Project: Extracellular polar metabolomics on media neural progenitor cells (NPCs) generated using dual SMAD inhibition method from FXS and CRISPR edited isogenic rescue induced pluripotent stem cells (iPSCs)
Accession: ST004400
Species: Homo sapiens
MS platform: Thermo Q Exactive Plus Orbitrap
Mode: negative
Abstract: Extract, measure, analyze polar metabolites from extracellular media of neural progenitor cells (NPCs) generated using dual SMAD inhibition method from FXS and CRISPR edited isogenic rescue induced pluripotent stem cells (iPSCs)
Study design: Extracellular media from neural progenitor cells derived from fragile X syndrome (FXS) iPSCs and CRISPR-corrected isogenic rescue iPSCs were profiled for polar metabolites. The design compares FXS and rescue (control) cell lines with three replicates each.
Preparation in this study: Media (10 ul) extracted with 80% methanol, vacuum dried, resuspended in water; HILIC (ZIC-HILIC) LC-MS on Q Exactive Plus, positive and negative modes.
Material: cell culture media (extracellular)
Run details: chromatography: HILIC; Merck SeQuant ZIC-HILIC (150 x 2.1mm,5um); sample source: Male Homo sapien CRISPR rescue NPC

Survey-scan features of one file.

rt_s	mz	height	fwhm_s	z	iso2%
30	141.029	7.3e4	7	-	-
30	124.014	6.8e4	7	-	-
30	153.066	6.7e4	23	-	-
30	135.038	6.7e4	16	-	-
30	126.030	6.5e4	17	-	-
30	164.057	6.3e4	26	-	-
30	154.061	6.1e4	12	-	-
30	137.054	5.6e4	6	-	-
31	149.071	7.8e4	26	-	-
31	190.061	7.1e4	22	-	-
31	143.070	6.1e4	19	-	-
31	186.041	5.7e4	6	-	-
31	181.061	5.6e4	49	-	-
32	106.036	7.4e4	22	-	-
32	144.019	6.8e4	12	-	-
32	217.084	6.5e4	6	-	-
32	111.044	6.2e4	6	-	-
32	187.098	5.6e4	20	-	-
34	158.054	8.1e4	46	-	-
34	164.034	7.1e4	22	-	-
34	204.052	5.5e4	13	-	-
35	118.917	5.6e4	13	-	-
38	115.014	1.1e5	30	-	-
38	165.041	9.2e4	45	-	-
38	79.029	9.1e4	26	-	-
38	93.044	8.8e4	22	-	-
38	149.054	7.9e4	16	-	-
38	134.972	7.8e4	62	-	-
38	121.059	7.3e4	6	-	-
38	139.061	6.8e4	7	-	-
38	180.041	6.5e4	10	-	-
38	139.014	5.6e4	12	-	-
38	216.052	5.6e4	23	-	-
38	114.935	5.5e4	7	-	-
38	99.055	5.4e4	10	-	-
38	72.008	5.4e4	9	-	-
40	182.963	6.1e4	29	-	-
40	92.974	5.6e4	9	-	-
40	206.046	5.5e4	13	-	-
41	148.039	6.8e4	26	-	-
